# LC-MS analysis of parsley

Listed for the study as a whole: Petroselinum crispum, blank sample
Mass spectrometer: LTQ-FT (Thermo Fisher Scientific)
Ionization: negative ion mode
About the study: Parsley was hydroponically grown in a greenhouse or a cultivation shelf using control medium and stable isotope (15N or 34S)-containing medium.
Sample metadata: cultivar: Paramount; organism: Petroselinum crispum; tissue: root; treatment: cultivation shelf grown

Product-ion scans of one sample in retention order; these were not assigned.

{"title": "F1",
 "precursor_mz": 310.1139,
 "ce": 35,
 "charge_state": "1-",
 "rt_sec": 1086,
 "msms": [[127.9427, 100], [183.9951, 3], [264.1931, 2], [265.0355, 1], [266.0192, 8], [292.1083, 2]]}

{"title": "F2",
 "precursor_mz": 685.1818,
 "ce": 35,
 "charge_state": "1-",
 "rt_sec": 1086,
 "msms": [[217.2388, 3], [303.1553, 6], [321.1083, 10], [341.7786, 1], [343.3486, 5], [345.2349, 7], [363.1685, 2], [479.5225, 2], [481.2382, 1], [493.1393, 2], [497.3928, 2], [521.3182, 14], [539.1594, 6], [550.8800, 4], [556.0467, 2], [581.3251, 13], [609.3431, 2], [625.2849, 39], [641.1539, 2], [667.3016, 100]]}

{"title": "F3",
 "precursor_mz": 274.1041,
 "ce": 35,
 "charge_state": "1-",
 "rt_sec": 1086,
 "msms": [[128.1311, 11], [142.9524, 3], [145.0703, 31], [165.9547, 2], [178.1857, 2], [185.0869, 2], [189.9757, 4], [194.1634, 2], [202.1427, 10], [212.2171, 5], [227.9217, 100], [229.0737, 2], [229.9930, 28], [256.1008, 37], [258.0533, 4]]}

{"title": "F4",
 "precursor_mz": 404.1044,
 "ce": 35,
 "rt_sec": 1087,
 "msms": [[172.9883, 41], [174.1226, 31], [191.1705, 47], [213.9150, 23], [230.1091, 26], [248.1687, 28], [254.9612, 30], [308.1367, 41], [314.2441, 43], [330.0489, 36], [341.2013, 34], [358.1865, 88], [385.9819, 100]]}

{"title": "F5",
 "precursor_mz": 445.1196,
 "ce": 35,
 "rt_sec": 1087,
 "msms": [[151.0416, 3], [191.1925, 3], [237.1808, 4], [241.1593, 5], [263.9674, 17], [287.0593, 2], [299.1671, 2], [302.1641, 7], [311.0209, 5], [311.8117, 3], [312.8800, 8], [315.1138, 11], [316.0946, 29], [317.0847, 4], [341.1167, 32], [347.2353, 5], [349.1035, 26], [355.0883, 10], [360.8167, 11], [374.0556, 3], [383.0030, 11], [399.1938, 17], [408.9859, 2], [427.0667, 100]]}

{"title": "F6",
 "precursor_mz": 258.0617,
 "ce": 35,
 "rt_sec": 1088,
 "msms": [[128.0054, 100], [129.0287, 88], [152.0520, 3], [196.1375, 2], [212.0115, 15], [214.1642, 1], [240.0906, 9]]}

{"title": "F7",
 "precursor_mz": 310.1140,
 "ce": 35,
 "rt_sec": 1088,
 "msms": [[127.9371, 100], [180.9509, 3], [184.0192, 5], [199.9609, 1], [264.0715, 4], [266.0906, 3], [292.0242, 1]]}

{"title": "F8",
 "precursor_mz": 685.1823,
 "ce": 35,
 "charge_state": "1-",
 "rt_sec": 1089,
 "msms": [[239.1377, 1], [285.1167, 1], [303.0741, 9], [321.0993, 14], [342.9114, 1], [345.2368, 7], [363.1572, 1], [363.8102, 2], [405.1055, 1], [415.2092, 2], [463.7116, 1], [490.8454, 1], [496.9771, 3], [521.2559, 27], [539.1083, 13], [555.5960, 2], [581.3724, 11], [595.3023, 2], [610.2997, 2], [625.2709, 38], [638.5863, 3], [655.3116, 1], [667.1971, 100]]}

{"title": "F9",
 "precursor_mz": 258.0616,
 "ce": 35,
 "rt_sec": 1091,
 "msms": [[127.9467, 91], [128.9116, 100], [152.1059, 2], [167.9967, 2], [196.1501, 5], [212.0775, 15], [214.0623, 1], [239.2442, 2], [240.0134, 12]]}

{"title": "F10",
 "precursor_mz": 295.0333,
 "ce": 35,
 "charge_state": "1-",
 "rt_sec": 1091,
 "msms": [[128.0280, 100], [249.0037, 2], [250.9810, 3]]}

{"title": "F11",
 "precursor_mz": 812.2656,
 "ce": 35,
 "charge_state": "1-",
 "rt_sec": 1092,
 "msms": [[379.9796, 28], [469.1439, 8], [532.6589, 8], [554.0665, 13], [680.9333, 14], [683.1730, 100], [694.4046, 11]]}

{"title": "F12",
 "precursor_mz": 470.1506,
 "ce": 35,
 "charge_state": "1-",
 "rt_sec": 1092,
 "msms": [[178.9987, 2], [221.1818, 1], [236.9755, 3], [268.0676, 3], [305.9454, 2], [341.2512, 76], [342.2056, 100], [343.1711, 57], [352.0764, 5], [355.0651, 1], [367.9839, 1], [388.1483, 9], [409.0712, 2], [426.0840, 12], [435.8064, 1], [453.9123, 2]]}

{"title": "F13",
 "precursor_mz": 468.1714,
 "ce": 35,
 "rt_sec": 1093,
 "msms": [[184.7937, 2], [256.0639, 1], [281.2102, 3], [294.1682, 1], [300.8888, 3], [316.1906, 1], [334.1950, 2], [337.9955, 3], [339.1751, 100], [358.1330, 3], [379.0427, 2], [383.3830, 9], [412.9159, 10], [421.7342, 4], [449.1449, 3], [449.9584, 1]]}

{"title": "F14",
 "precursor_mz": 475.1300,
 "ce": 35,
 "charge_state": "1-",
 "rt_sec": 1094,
 "msms": [[133.0014, 17], [142.9667, 7], [197.7768, 8], [247.2957, 17], [285.0431, 4], [293.9634, 7], [306.2643, 9], [307.9932, 9], [312.0462, 4], [329.0739, 4], [345.9874, 20], [347.1265, 16], [382.8514, 6], [429.1238, 18], [431.2974, 49], [438.9762, 9], [444.7659, 5], [455.1595, 33], [456.9193, 100]]}

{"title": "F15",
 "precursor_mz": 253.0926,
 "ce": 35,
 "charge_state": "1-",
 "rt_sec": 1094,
 "msms": [[89.0061, 8], [132.8330, 6], [136.0801, 7], [142.9171, 3], [151.0916, 1], [161.1753, 3], [168.8290, 2], [181.2157, 3], [207.1103, 100], [209.2556, 19], [223.0854, 7], [224.9236, 2], [235.0971, 16], [235.8602, 9]]}

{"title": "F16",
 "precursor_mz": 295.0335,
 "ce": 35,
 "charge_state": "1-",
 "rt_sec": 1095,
 "msms": [[128.0262, 100], [248.0381, 1], [251.0349, 4]]}

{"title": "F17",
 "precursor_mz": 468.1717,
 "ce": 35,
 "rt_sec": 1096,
 "msms": [[140.9249, 3], [242.8296, 1], [286.9363, 9], [297.2157, 12], [300.1978, 3], [334.2012, 2], [338.1138, 10], [339.2467, 100], [363.7256, 6], [372.2830, 5], [378.1150, 4], [381.0721, 4], [421.2455, 2], [423.2047, 3], [432.3588, 2], [449.5226, 1]]}

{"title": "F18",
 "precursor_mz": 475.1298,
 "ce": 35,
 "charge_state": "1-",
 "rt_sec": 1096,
 "msms": [[133.0896, 9], [238.9491, 11], [269.7276, 10], [270.8943, 13], [272.3268, 23], [288.0864, 7], [294.0664, 34], [329.1753, 6], [341.3016, 12], [342.8654, 20], [345.2880, 7], [346.0700, 36], [371.0153, 4], [385.2566, 22], [387.0807, 6], [413.4197, 10], [428.9994, 13], [431.4727, 3], [455.1615, 9], [457.0504, 100]]}

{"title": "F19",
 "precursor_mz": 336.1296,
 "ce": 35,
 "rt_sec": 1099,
 "msms": [[113.0064, 2], [127.9951, 68], [153.9653, 3], [156.0280, 6], [166.9809, 6], [174.9187, 4], [206.2013, 4], [207.1559, 2], [244.2223, 5], [245.1924, 3], [248.2065, 6], [249.3042, 3], [264.0782, 5], [272.1141, 27], [276.0197, 4], [277.2669, 5], [282.0699, 8], [289.9773, 100], [295.0590, 7], [302.1715, 5], [309.1790, 8], [317.0742, 3], [317.8831, 12], [319.0433, 7]]}

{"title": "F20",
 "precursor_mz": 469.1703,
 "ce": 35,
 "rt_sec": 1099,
 "msms": [[158.9697, 13], [178.0177, 5], [193.8906, 7], [228.9870, 12], [240.0254, 6], [241.1743, 7], [282.0849, 18], [287.9951, 7], [339.2574, 100], [340.1203, 93], [365.1298, 13], [381.0580, 26], [383.1942, 48], [385.0331, 21], [395.1126, 25], [397.2132, 5], [401.0913, 12], [403.9218, 11], [423.0087, 95], [424.6981, 35], [425.3473, 54], [449.1926, 11], [451.1014, 6]]}

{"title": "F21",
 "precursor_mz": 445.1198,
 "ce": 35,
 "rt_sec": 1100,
 "msms": [[150.9408, 6], [176.9416, 7], [254.2754, 5], [264.1334, 14], [271.1750, 5], [288.8774, 4], [312.8862, 6], [314.8853, 12], [316.0259, 59], [324.1082, 12], [327.1184, 8], [339.2341, 3], [341.1354, 66], [353.2103, 23], [355.1735, 6], [371.0196, 8], [373.0033, 14], [399.0832, 59], [400.3108, 6], [401.1051, 9], [409.0489, 2], [426.9870, 100], [428.3917, 13]]}

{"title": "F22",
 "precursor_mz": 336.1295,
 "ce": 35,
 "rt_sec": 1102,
 "msms": [[113.0990, 6], [127.9588, 100], [154.9756, 2], [171.0756, 1], [201.0611, 5], [205.9377, 5], [207.0792, 4], [211.1179, 3], [229.0065, 5], [237.9374, 7], [242.2134, 4], [254.2169, 8], [267.9287, 1], [273.9573, 5], [290.0684, 55], [293.9887, 5], [318.0752, 3], [318.8547, 4]]}

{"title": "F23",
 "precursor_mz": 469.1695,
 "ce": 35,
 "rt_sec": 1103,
 "msms": [[216.0033, 4], [241.1139, 20], [243.0532, 18], [244.8366, 7], [271.1201, 9], [309.0836, 10], [324.2058, 38], [338.9949, 90], [340.1509, 100], [362.3185, 4], [364.3915, 8], [365.0780, 32], [368.0300, 5], [377.2908, 3], [381.0653, 36], [383.1788, 34], [385.0674, 50], [422.9909, 68], [425.2058, 91], [450.9067, 19]]}

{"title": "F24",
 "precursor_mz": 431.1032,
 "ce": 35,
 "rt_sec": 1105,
 "msms": [[234.1714, 9], [239.0567, 4], [250.1004, 12], [264.2891, 11], [275.1803, 7], [275.9573, 11], [295.3319, 7], [311.2259, 21], [333.2819, 8], [341.3496, 100], [342.1137, 2], [343.0590, 17], [346.2408, 3], [347.2830, 38], [359.0556, 6], [383.8869, 2], [385.1725, 62], [387.2126, 25], [395.1186, 5], [410.9810, 2], [412.9286, 8]]}

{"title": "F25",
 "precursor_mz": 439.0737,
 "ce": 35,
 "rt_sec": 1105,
 "msms": [[191.0661, 28], [204.8185, 9], [229.8185, 8], [257.1808, 3], [259.0686, 23], [266.0618, 4], [277.0454, 17], [279.0786, 9], [300.0096, 5], [310.0694, 100], [311.0540, 19], [318.0989, 14], [332.8055, 13], [335.0003, 59], [339.0785, 11], [341.1387, 48], [342.2280, 4], [343.0356, 6], [349.0516, 23], [351.0529, 6], [354.7316, 8], [361.0309, 8], [363.3170, 18], [367.3232, 3], [375.3708, 12], [392.1888, 7], [393.1234, 87], [394.2776, 20], [396.7415, 34], [410.9851, 8], [421.2764, 12]]}

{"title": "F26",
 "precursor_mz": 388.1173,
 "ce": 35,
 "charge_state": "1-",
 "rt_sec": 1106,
 "msms": [[180.0955, 5], [341.2850, 10], [342.2326, 100]]}

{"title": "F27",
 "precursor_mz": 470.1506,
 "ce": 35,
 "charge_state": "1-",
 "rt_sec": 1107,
 "msms": [[341.1303, 100], [342.1712, 14], [387.1670, 2], [424.9482, 10]]}

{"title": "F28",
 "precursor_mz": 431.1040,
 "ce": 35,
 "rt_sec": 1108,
 "msms": [[180.8578, 3], [208.9164, 5], [250.1106, 17], [264.0554, 8], [267.8908, 2], [269.2238, 2], [281.0192, 3], [285.1805, 1], [301.8885, 6], [332.9142, 4], [341.2335, 100], [342.0926, 7], [343.2749, 13], [344.9125, 3], [347.0874, 30], [370.9356, 3], [384.3355, 15], [385.2735, 77], [386.9216, 1], [388.6857, 4], [391.1046, 7], [410.8975, 13], [413.0409, 7], [414.4013, 3]]}

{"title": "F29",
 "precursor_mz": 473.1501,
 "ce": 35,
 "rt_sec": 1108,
 "msms": [[268.9145, 19], [292.1414, 20], [306.3118, 13], [339.2420, 7], [341.2379, 76], [342.2112, 20], [343.1693, 100], [344.0437, 9], [366.0623, 10], [383.2575, 28], [384.9044, 13], [387.0343, 35], [388.0980, 4], [402.1187, 12], [420.9831, 3], [426.9268, 76], [437.3110, 19], [452.9810, 39], [455.2060, 5]]}

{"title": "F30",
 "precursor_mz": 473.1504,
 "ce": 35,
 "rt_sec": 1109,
 "msms": [[133.1602, 4], [254.1877, 3], [323.9801, 10], [334.9936, 6], [341.3069, 65], [342.1098, 23], [343.2643, 100], [343.8918, 6], [369.0766, 26], [376.1039, 4], [378.1032, 9], [383.1026, 3], [387.0544, 23], [389.1637, 45], [427.0735, 89], [429.2320, 12], [437.2583, 12], [453.4156, 5]]}

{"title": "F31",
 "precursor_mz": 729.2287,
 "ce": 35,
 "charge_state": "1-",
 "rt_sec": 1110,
 "msms": [[255.1312, 79], [282.6412, 68], [454.3765, 100], [666.9999, 95]]}

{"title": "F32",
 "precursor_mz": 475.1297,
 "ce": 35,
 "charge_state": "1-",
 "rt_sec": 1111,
 "msms": [[170.9239, 28], [257.3079, 11], [276.9379, 13], [277.8176, 13], [295.1085, 97], [301.1753, 11], [306.2267, 29], [329.8096, 71], [341.9517, 34], [347.0287, 100], [358.1966, 15], [382.9550, 13], [383.7961, 54], [386.1248, 30], [403.1423, 12], [414.2167, 29], [429.9235, 94], [444.1208, 35], [456.0388, 52], [458.6568, 45], [461.1990, 9]]}

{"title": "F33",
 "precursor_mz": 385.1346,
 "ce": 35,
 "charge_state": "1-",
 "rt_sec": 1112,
 "msms": [[339.1487, 100]]}

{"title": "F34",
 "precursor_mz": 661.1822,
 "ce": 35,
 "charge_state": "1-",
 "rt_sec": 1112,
 "msms": [[297.1402, 1], [317.2513, 2], [318.1304, 2], [341.1261, 2], [377.1068, 2], [381.0361, 1], [411.1966, 5], [429.2286, 3], [435.2135, 3], [453.1118, 8], [457.1926, 1], [471.2593, 64], [495.1989, 4], [498.2056, 1], [506.9093, 2], [513.2118, 21], [526.4032, 2], [531.3537, 1], [535.1824, 2], [543.4942, 3], [549.1934, 2], [567.3719, 15], [575.3884, 2], [585.2042, 42], [587.2097, 2], [601.2260, 6], [611.1551, 4], [614.7675, 1], [619.3084, 12], [625.5249, 1], [629.3023, 100], [630.4957, 1], [643.3726, 25]]}

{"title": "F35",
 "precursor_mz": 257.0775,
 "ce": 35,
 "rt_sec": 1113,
 "msms": [[127.9450, 100], [173.1171, 2], [210.8955, 2], [239.1616, 2]]}

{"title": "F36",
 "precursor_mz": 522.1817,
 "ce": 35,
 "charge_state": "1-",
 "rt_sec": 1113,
 "msms": [[178.7932, 1], [180.0374, 1], [339.2405, 1], [341.1559, 100], [355.1632, 1], [360.0785, 2], [390.0947, 2], [428.9291, 1], [432.8513, 1], [475.4923, 1]]}

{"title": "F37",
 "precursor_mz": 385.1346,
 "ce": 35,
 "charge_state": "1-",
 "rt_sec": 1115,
 "msms": [[339.1733, 100]]}

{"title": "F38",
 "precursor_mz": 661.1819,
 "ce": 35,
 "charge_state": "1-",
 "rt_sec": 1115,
 "msms": [[215.1346, 3], [321.0133, 6], [380.9792, 2], [403.1518, 2], [411.1893, 11], [435.3397, 10], [453.1328, 14], [463.0833, 1], [471.2125, 66], [472.2645, 3], [477.5007, 1], [494.3083, 2], [495.2901, 7], [500.3259, 3], [507.2537, 2], [513.2597, 17], [515.2230, 4], [531.8730, 1], [533.2394, 1], [567.2210, 13], [569.0814, 2], [585.3796, 47], [587.0768, 3], [593.5370, 1], [597.1014, 1], [601.3514, 8], [611.3125, 9], [619.2176, 24], [629.2362, 100], [629.8836, 2], [643.3823, 32]]}

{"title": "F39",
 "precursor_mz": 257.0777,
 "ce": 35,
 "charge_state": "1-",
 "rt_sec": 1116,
 "msms": [[128.0099, 100], [173.0718, 2], [211.0059, 6], [212.9273, 1], [225.1586, 1], [239.0908, 2]]}

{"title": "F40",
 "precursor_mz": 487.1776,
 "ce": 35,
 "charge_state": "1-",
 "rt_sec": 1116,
 "msms": [[145.0144, 35], [229.0500, 1], [306.1049, 2], [306.9089, 2], [312.8756, 2], [317.1368, 2], [338.1703, 2], [341.2528, 100], [358.3007, 1], [399.1761, 7], [415.3865, 5], [441.1391, 8], [443.2104, 2], [444.3409, 1], [469.0579, 19], [470.0901, 6]]}
